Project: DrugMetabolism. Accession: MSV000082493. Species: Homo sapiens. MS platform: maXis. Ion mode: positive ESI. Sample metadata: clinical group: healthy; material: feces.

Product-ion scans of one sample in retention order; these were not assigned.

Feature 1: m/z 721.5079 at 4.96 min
(721.5045 100); (385.1777 4); (664.4700 4); (699.7130 2); (516.3494 2); (719.1792 2); (542.3571 2); (637.1973 2);
(666.7366 2); (107.0644 2)

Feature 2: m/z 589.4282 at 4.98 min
(589.4269 100); (587.4078 3); (531.3818 2); (587.3568 1); (409.3565 1); (340.2308 1); (587.8604 1); (501.3529 1);
(261.1100 1); (292.9867 1)

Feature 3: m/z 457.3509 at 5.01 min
(457.3516 100); (438.3580 5); (207.1698 3); (454.7974 2); (233.1527 2); (455.3809 2); (440.1785 1); (455.3542 1);
(411.2697 1); (261.2010 1)

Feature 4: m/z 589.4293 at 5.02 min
(589.4294 100); (409.3421 5); (587.4119 3); (345.2014 2); (386.3794 2); (489.3084 2); (280.1253 2); (311.2289 1);
(321.2592 1); (479.0078 1)

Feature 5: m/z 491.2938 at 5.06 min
(488.3646 100); (489.3678 20); (491.2983 20); (489.3289 15); (470.3397 9); (487.3685 3); (471.3389 3); (488.8239 3);
(211.1314 3); (364.3679 2)

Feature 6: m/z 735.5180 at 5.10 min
(735.5203 100); (600.8523 10); (733.4144 9); (733.5159 8); (273.0591 8); (731.5040 8); (706.4124 7); (731.7734 7);
(197.0154 7); (646.3704 7)

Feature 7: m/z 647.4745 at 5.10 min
(337.1038 100); (338.1060 15); (644.4315 8); (645.4645 8); (452.2801 6); (233.0699 6); (365.1459 5); (337.7409 5);
(463.2492 4); (217.1021 4)

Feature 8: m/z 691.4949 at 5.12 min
(691.4927 100); (163.0739 14); (689.4182 10); (573.2219 8); (652.1502 7); (689.7224 7); (225.0154 7); (242.1125 6);
(365.1401 6); (653.1755 6)

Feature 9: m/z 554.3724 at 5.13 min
(554.3742 100); (551.6286 21); (97.0561 9); (520.3393 9); (552.3405 9); (367.3226 9); (552.6301 9); (87.0326 7);
(144.0762 7); (551.3137 7)

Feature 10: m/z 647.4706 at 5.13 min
(337.1069 100); (647.4614 53); (338.1093 12); (178.1139 6); (645.4048 6); (82.9413 5); (195.1036 5); (479.2411 4);
(617.8408 4); (179.0256 4)

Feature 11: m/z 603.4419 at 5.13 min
(603.4434 100); (199.1232 8); (366.1398 6); (601.4277 6); (240.1233 5); (448.2521 5); (560.3212 5); (163.1090 5);
(365.1261 5); (337.1101 4)

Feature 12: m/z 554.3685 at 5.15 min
(554.3724 100); (551.6536 10); (551.3190 10); (552.6345 6); (547.1684 6); (238.1441 5); (551.2743 5); (552.3962 5);
(125.0164 5); (185.0416 5)

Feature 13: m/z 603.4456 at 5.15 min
(603.4445 100); (365.1301 12); (257.1761 8); (353.2782 7); (498.8122 7); (601.6494 7); (544.3715 7); (305.2355 6);
(544.4294 6); (571.3504 6)

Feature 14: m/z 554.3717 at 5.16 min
(554.3730 100); (551.6379 22); (551.3503 11); (551.2631 9); (537.4350 9); (552.3271 8); (515.3177 7); (379.0301 7);
(244.1637 7); (354.9418 7)

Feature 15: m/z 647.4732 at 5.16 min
(337.1057 100); (647.4670 80); (645.4063 24); (338.1066 14); (108.0808 6); (196.1042 6); (437.3371 6); (638.4833 6);
(644.3596 6); (242.8478 6)

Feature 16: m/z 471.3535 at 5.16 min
(217.1804 100); (166.0877 83); (425.3512 79); (469.3349 74); (455.3465 71); (329.2928 64); (85.0207 62); (279.1970 60);
(289.1808 57); (294.2133 57)

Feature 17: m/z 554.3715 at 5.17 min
(554.3717 100); (551.6473 18); (551.3278 9); (381.3383 8); (155.0605 6); (177.1072 6); (369.2217 6); (517.3226 6);
(473.2454 5); (296.3282 5)

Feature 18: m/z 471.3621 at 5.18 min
(471.3652 100); (187.0891 7); (241.1083 7); (302.1839 7); (249.1675 6); (358.0997 6); (161.0932 6); (373.2507 6);
(469.3412 6); (433.3554 5)

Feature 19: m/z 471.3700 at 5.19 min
(469.3525 100); (469.2974 52); (285.0231 34); (411.0763 30); (155.1377 28); (246.1989 25); (423.3430 25); (297.2558 24);
(298.1041 24); (371.2025 24)

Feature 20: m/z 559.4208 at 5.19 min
(559.4176 100); (557.8405 15); (557.4132 11); (556.6475 11); (540.3309 9); (109.0949 8); (209.0832 8); (311.0467 8);
(400.3434 8); (203.0485 7)

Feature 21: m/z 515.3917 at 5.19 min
(515.3882 100); (359.7913 6); (249.1568 6); (365.2543 4); (351.1740 4); (456.6965 4); (471.0219 4); (277.1378 4);
(364.1693 4); (470.2261 3)

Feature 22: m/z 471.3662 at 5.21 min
(471.3621 100); (469.2503 10); (437.3386 9); (289.1703 8); (81.0623 8); (192.9656 7); (329.2205 7); (231.0164 6);
(456.3426 6); (186.9639 6)

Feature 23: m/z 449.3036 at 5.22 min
(449.3020 100); (369.3024 17); (340.2799 13); (99.1152 10); (148.0725 10); (415.3088 8); (83.0785 8); (377.2103 8);
(397.3647 8); (339.1469 8)

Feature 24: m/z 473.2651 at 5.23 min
(471.3351 100); (471.3669 83); (473.2619 70); (453.3299 14); (417.2046 11); (429.3240 7); (184.9974 7); (413.3296 7);
(135.0759 6); (249.1402 6)

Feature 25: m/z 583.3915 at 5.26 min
(583.3929 100); (241.2507 11); (581.3774 8); (133.0832 7); (197.2183 6); (580.6031 6); (321.1604 5); (447.2968 5);
(338.1119 5); (268.1224 4)

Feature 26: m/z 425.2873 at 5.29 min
(425.2885 100); (365.1412 6); (330.0183 4); (283.0155 4); (310.2891 3); (162.9023 3); (265.2118 3); (265.2609 3);
(381.3114 3); (382.3178 3)

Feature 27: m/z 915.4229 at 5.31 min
(601.3104 100); (602.3163 43); (603.3181 10); (527.2366 5); (315.0948 4); (913.3947 3); (320.2468 3); (912.5552 3);
(202.0084 3); (317.8939 3)

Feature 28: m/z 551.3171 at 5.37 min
(551.3212 100); (507.2967 10); (512.3314 8); (549.3621 8); (198.9914 7); (383.0085 7); (371.2026 7); (89.0530 7);
(291.9573 7); (339.1256 7)

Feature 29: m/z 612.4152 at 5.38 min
(612.4153 100); (337.1046 12); (610.3376 11); (597.4631 10); (283.2580 9); (609.3201 9); (187.1421 8); (609.4097 8);
(609.2772 7); (173.0179 6)

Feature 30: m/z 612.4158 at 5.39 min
(612.4147 100); (244.1627 6); (609.7141 4); (355.1639 4); (601.8995 4); (601.4205 4); (99.1101 4); (609.9306 4);
(378.3008 4); (225.0579 3)

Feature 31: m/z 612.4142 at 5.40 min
(612.4133 100); (609.3585 6); (609.4386 6); (609.9429 5); (215.1407 4); (610.3712 4); (609.8491 4); (248.1615 3);
(283.2578 3); (215.1124 3)

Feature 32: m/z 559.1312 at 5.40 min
(559.1326 100); (87.0380 8); (223.0658 7); (357.0771 5); (225.0590 4); (425.2875 3); (373.1034 3); (229.1333 3);
(557.3672 3); (300.0533 2)

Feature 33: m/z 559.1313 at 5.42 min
(559.1318 100); (373.0994 9); (357.0668 7); (285.0098 6); (87.0386 6); (372.1183 5); (117.0853 4); (225.0610 4);
(358.0720 4); (297.0825 4)

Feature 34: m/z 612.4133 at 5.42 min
(612.4164 100); (610.3678 6); (283.2670 5); (244.1639 4); (610.6907 4); (182.1166 3); (185.1115 3); (303.1821 3);
(90.0488 3); (187.1205 3)

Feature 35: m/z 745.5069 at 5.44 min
(745.5078 100); (337.1123 4); (365.1353 4); (167.0635 3); (719.3864 3); (309.2859 3); (310.0187 3); (275.0051 2);
(578.8743 2); (177.1102 2)

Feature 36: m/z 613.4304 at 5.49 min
(613.4281 100); (611.4108 11); (611.9071 10); (283.2612 3); (204.1290 3); (117.0852 2); (233.1579 2); (219.2096 2);
(574.3186 2); (380.3289 2)

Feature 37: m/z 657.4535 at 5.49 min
(657.4463 100); (493.3170 10); (496.3311 9); (655.3794 8); (373.1078 7); (639.6063 7); (414.3530 7); (611.4109 7);
(614.7742 7); (654.8917 7)

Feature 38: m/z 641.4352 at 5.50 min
(641.4357 100); (325.2006 7); (117.0868 6); (639.4572 6); (567.3734 5); (175.1326 5); (244.1591 5); (81.0629 5);
(110.1019 5); (167.1221 5)

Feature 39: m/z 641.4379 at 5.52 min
(641.4344 100); (337.1140 6); (238.9163 4); (273.1861 4); (251.1690 4); (639.4800 4); (215.1462 3); (235.1665 3);
(574.9243 3); (331.7237 3)

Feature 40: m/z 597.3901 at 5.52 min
(597.3863 100); (521.7184 12); (595.3301 11); (583.4117 10); (595.4108 10); (337.1022 9); (433.3102 9); (114.0693 8);
(536.0010 8); (403.3509 7)

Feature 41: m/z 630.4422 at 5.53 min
(117.0854 100); (186.1249 74); (215.1450 50); (302.2072 34); (175.1329 28); (563.3814 22); (244.1647 21); (157.0992 20);
(621.4272 18); (545.3632 16)

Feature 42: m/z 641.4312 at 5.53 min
(641.4335 100); (337.1008 5); (602.4755 2); (631.4835 2); (244.1667 2); (243.1563 2); (291.1955 2); (323.9941 2);
(623.6306 2); (215.0742 2)

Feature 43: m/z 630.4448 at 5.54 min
(186.1217 100); (215.1465 39); (157.0997 38); (117.0865 36); (177.1206 33); (244.1649 32); (302.2048 30); (331.2322 29);
(99.0801 21); (273.1919 20)

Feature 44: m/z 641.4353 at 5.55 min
(641.4330 100); (206.1395 6); (637.5013 4); (302.7166 4); (337.0851 3); (481.3500 3); (327.1488 3); (417.7367 3);
(569.8345 3); (273.1866 3)

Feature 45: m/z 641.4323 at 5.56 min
(641.4350 100); (325.1923 9); (389.2753 5); (260.1072 5); (197.1186 5); (321.2153 5); (639.4267 5); (212.0705 4);
(214.1445 4); (301.0762 4)

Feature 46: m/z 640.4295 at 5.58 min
(640.4294 100); (337.1216 20); (582.2865 14); (403.8010 12); (538.8513 11); (196.1059 11); (127.1064 10); (253.0458 9);
(391.3029 9); (474.2405 9)

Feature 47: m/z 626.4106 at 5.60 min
(623.0300 100); (624.0351 37); (626.4116 36); (248.9226 4); (622.0345 4); (290.9453 3); (477.9904 3); (541.0150 3);
(200.1154 3); (623.3353 3)

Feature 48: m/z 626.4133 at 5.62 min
(623.0320 100); (626.4116 33); (624.0339 31); (622.0375 6); (541.0142 4); (478.9928 3); (623.4880 2); (331.9532 2);
(87.0430 2)

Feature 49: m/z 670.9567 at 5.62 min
(670.9579 100); (669.4427 14); (617.3002 8); (529.0137 7); (608.0320 6); (668.5438 6); (337.1004 6); (667.9238 6);
(117.0870 6); (215.1265 6)

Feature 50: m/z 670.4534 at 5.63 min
(670.4567 100); (175.1286 7); (283.2734 6); (327.1531 4); (385.2317 4); (337.1193 4); (633.7530 4); (667.3759 4);
(81.0662 3); (667.9821 3)

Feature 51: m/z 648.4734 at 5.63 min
(337.1049 100); (338.1114 14); (108.0822 11); (166.1271 8); (117.0913 7); (262.1928 6); (101.0895 5); (204.1548 5);
(87.0387 4); (291.2119 4)

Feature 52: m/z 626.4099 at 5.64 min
(623.0334 100); (624.0342 24); (626.4078 16); (622.0312 6); (624.4872 4); (245.9370 3); (542.0013 3); (541.0079 2);
(394.9711 2)

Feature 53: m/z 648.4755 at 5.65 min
(337.1042 100); (117.0862 18); (175.1298 16); (338.1061 15); (108.0821 14); (99.0742 12); (137.1057 12); (233.1746 11);
(204.1512 8); (166.1266 6)

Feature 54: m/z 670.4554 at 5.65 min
(670.4557 100); (273.1842 5); (99.8596 3); (447.2906 3); (583.6685 3); (667.3806 3); (353.1828 2); (438.0733 2);
(626.2211 2); (157.1014 2)

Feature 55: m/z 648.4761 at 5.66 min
(337.1036 100); (233.1727 30); (175.1288 27); (137.1037 23); (108.0814 22); (338.1069 18); (117.0863 14); (204.1538 11);
(262.1932 11); (291.2160 11)

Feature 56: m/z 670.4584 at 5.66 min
(670.4553 100); (667.2191 4); (355.2725 3); (667.4337 3); (243.1607 3); (621.4189 3); (186.1231 3); (401.2381 3);
(302.1986 3); (647.0107 3)

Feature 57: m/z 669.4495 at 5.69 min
(669.4453 100); (337.1068 19); (666.5776 9); (158.1293 6); (163.1462 6); (365.1314 6); (125.0994 6); (644.6206 6);
(666.2009 6); (667.4354 6)

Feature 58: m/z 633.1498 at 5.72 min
(633.1473 100); (223.0618 8); (224.0638 7); (357.0792 7); (371.1026 7); (373.0937 6); (356.0749 5); (225.0542 5);
(117.0845 4); (361.0312 4)

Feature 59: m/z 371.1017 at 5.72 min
(355.0663 100); (356.0694 29); (285.0094 28); (267.0278 16); (299.0645 14); (357.0759 14); (355.1287 10); (304.2180 9);
(281.0554 8); (287.9853 8)

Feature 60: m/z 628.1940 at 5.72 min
(355.0693 100); (371.1002 76); (223.0605 48); (356.0713 45); (299.0602 36); (372.0964 27); (373.0994 25); (297.0746 24);
(285.0148 21); (445.1193 20)
